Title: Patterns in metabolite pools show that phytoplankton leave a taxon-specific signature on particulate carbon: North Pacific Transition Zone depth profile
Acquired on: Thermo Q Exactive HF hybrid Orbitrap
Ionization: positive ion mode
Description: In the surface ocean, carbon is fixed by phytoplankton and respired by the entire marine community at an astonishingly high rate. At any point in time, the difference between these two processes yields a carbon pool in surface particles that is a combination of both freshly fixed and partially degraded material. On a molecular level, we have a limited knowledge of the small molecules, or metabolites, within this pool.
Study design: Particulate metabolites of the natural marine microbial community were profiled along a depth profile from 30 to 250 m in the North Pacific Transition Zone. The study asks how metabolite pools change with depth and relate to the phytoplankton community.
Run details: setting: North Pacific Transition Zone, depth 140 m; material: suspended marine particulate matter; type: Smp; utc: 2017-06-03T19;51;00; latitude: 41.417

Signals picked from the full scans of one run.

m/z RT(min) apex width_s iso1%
137.082 9.17 3.8e4 57 -
227.534 9.17 3.6e4 9 -
165.063 9.18 1.4e5 29 -
145.979 9.18 9.4e4 17 -
285.030 9.18 6.4e4 27 -
183.073 9.18 6.2e4 33 -
214.126 9.18 6.1e4 41 -
190.050 9.18 5.4e4 39 -
146.092 9.18 4.9e4 29 -
82.066 9.18 4.9e4 37 -
189.062 9.18 4.4e4 23 -
187.004 9.18 4.2e4 10 -
60.056 9.18 4.0e4 6 -
438.998 9.18 3.9e4 23 -
115.050 9.18 3.9e4 33 -
156.077 9.20 1.1e5 41 -
105.954 9.20 1.1e5 14 -
169.097 9.20 7.3e4 27 -
192.888 9.20 6.5e4 13 -
165.051 9.20 6.4e4 29 -
219.899 9.20 6.0e4 9 -
221.897 9.20 5.7e4 12 -
272.091 9.20 4.8e4 44 -
145.076 9.20 4.0e4 45 -
91.095 9.20 3.7e4 24 -
161.092 9.20 3.6e4 16 -
132.965 9.21 7.3e4 16 -
194.887 9.21 6.6e4 11 -
152.039 9.21 5.9e4 36 -
354.051 9.21 4.0e4 20 -
309.041 9.21 3.8e4 22 -
439.211 9.21 3.8e4 18 -
153.033 9.23 2.2e5 35 -
103.956 9.23 2.0e5 17 -
165.062 9.23 1.3e5 18 -
442.869 9.23 1.2e5 13 -
324.846 9.23 1.1e5 12 -
126.041 9.23 1.1e5 43 -
166.082 9.23 8.2e4 23 -
322.847 9.23 7.7e4 13 -
163.033 9.23 6.7e4 19 -
326.844 9.23 4.8e4 13 -
164.118 9.23 4.7e4 39 -
288.290 9.23 4.7e4 33 -
439.994 9.23 4.2e4 14 -
152.118 9.23 4.2e4 40 -
195.113 9.23 3.7e4 24 -
291.068 9.23 3.3e4 15 -
168.044 9.24 1.8e5 57 -
152.036 9.24 1.7e5 40 -
138.027 9.24 1.6e5 37 -
130.967 9.24 1.6e5 10 -
227.018 9.24 1.3e5 23 -
187.144 9.24 1.2e5 425 -
333.081 9.24 8.4e4 11 -
195.121 9.24 8.0e4 54 -
223.116 9.24 5.2e4 14 -
120.066 9.24 4.6e4 10 -
318.112 9.24 4.2e4 17 -
447.691 9.24 4.1e4 15 -
136.022 9.24 3.8e4 21 -
202.108 9.24 3.8e4 5 -
458.883 9.24 3.6e4 12 -
122.006 9.26 1.5e5 18 -
444.270 9.26 5.9e4 21 -
150.112 9.26 4.6e4 38 -
221.023 9.26 3.9e4 14 -
114.055 9.26 3.8e4 35 -
138.091 9.26 3.7e4 14 -
274.057 9.26 3.3e4 7 -
444.867 9.27 1.1e5 14 -
241.019 9.27 1.0e5 23 -
226.021 9.27 1.0e5 20 -
84.012 9.27 8.1e4 38 -
140.004 9.27 7.8e4 23 -
229.118 9.27 7.0e4 21 -
192.123 9.27 6.5e4 30 -
396.970 9.27 5.9e4 20 -
167.013 9.27 4.8e4 51 -
227.537 9.27 4.8e4 13 -
279.159 9.27 4.3e4 36 -
396.036 9.27 4.1e4 13 -
96.058 9.27 3.3e4 33 -
155.118 9.27 3.3e4 8 -
198.089 9.29 1.3e5 20 -
100.025 9.29 1.2e5 42 -
124.038 9.29 1.1e5 39 -
437.997 9.29 8.6e4 26 -
312.910 9.29 6.9e4 14 -
170.129 9.29 4.5e4 42 -
456.884 9.29 4.3e4 11 -
175.086 9.29 4.1e4 11 -
237.987 9.29 3.9e4 9 -
183.098 9.30 1.5e5 40 -
153.074 9.30 6.9e4 22 -
414.989 9.30 6.6e4 7 -
185.026 9.30 4.2e4 31 -
170.092 9.30 4.0e4 41 -
86.072 9.30 3.9e4 10 -
92.071 9.30 3.7e4 22 -
205.108 9.30 3.6e4 43 -
194.092 9.30 3.5e4 21 -
96.081 9.30 3.3e4 26 -
115.060 9.32 1.0e5 8 -
169.046 9.32 5.6e4 29 -
421.061 9.32 4.2e4 13 -
269.010 9.33 2.1e5 23 -
186.113 9.33 2.0e5 19 -
194.059 9.33 1.1e5 30 -
140.067 9.33 6.8e4 33 -
110.009 9.33 4.5e4 35 -
385.197 9.33 3.8e4 27 -
140.025 9.33 3.5e4 9 -
200.042 9.35 1.6e5 22 -
270.012 9.35 6.5e4 31 -
184.133 9.35 6.2e4 27 -
136.076 9.35 4.3e4 44 -
217.107 9.35 4.2e4 46 -
107.049 9.35 4.0e4 8 -
172.097 9.35 3.9e4 23 -
189.087 9.35 3.7e4 4 -
210.112 9.35 3.3e4 19 -
193.062 9.36 7.6e4 30 -
192.138 9.36 5.4e4 54 -
271.008 9.38 6.0e4 33 -
113.035 9.38 5.4e4 31 -
181.082 9.38 5.3e4 35 -
128.071 9.38 4.5e4 30 -
180.055 9.38 3.5e4 16 -
132.077 9.38 3.3e4 8 -
83.015 9.39 6.1e4 43 -
212.894 9.39 4.4e4 10 -
126.055 9.39 4.2e4 15 -
328.203 9.39 3.7e4 13 -
126.091 9.39 3.5e4 65 -
64.065 9.39 3.3e4 20 -
296.046 9.41 2.3e5 29 -
165.064 9.41 1.3e5 25 -
202.108 9.41 3.7e4 9 -
201.039 9.42 1.9e5 35 -
172.181 9.42 1.1e5 121 -
214.974 9.44 5.1e4 24 -
203.036 9.44 4.7e4 25 -
192.113 9.44 4.2e4 60 -
182.129 9.44 3.7e4 29 -
103.131 9.45 2.4e5 109 -
224.128 9.45 1.9e5 140 -
223.977 9.45 1.5e5 23 -
182.094 9.45 1.5e5 12 -
286.976 9.45 8.4e4 37 -
152.074 9.45 5.9e4 17 -
243.022 9.45 4.4e4 27 -
251.985 9.45 4.1e4 65 -
121.040 9.45 4.0e4 8 -
93.045 9.45 4.0e4 23 -
241.004 9.45 3.8e4 18 -
222.149 9.45 3.5e4 32 -
177.077 9.47 3.3e4 8 -
227.534 9.48 3.8e4 17 -
115.087 9.48 3.6e4 25 -
279.019 9.48 3.3e4 14 -
181.097 9.50 3.8e4 32 -
199.006 9.50 3.6e4 11 -
77.110 9.51 1.0e5 9 -
270.148 9.51 4.2e4 28 -
176.092 9.51 3.7e4 24 -
172.133 9.53 1.4e5 26 -
133.099 9.53 1.1e5 25 -
134.106 9.53 1.1e5 24 -
245.186 9.53 8.9e4 12 -
173.128 9.53 4.4e4 14 -
135.102 9.53 3.5e4 8 -
118.065 9.54 2.3e5 176 -
256.987 9.54 5.6e4 45 -
230.150 9.54 3.6e4 16 -
89.035 9.56 5.9e4 14 -
215.103 9.56 3.7e4 35 -
122.060 9.56 3.5e4 29 -
406.987 9.56 3.3e4 8 -
241.025 9.57 9.7e4 40 -
115.060 9.57 9.5e4 19 -
244.984 9.57 6.6e4 34 -
408.175 9.57 5.6e4 24 -
136.022 9.57 3.9e4 16 -
86.072 9.57 3.4e4 33 -
142.123 9.57 3.3e4 12 -
274.953 9.57 3.3e4 7 -
288.974 9.59 6.5e4 30 -
231.124 9.59 4.0e4 29 -
115.059 9.60 9.3e4 7 -
313.065 9.60 8.1e4 37 -
132.138 9.60 6.6e4 75 -
211.300 9.60 4.0e4 25 -
212.894 9.60 3.7e4 12 -
213.094 9.62 1.7e5 7 -
242.987 9.62 1.1e5 40 -
163.030 9.62 4.4e4 44 -
202.992 9.62 3.8e4 28 -
148.043 9.63 5.9e4 20 -
167.089 9.63 5.2e4 19 -
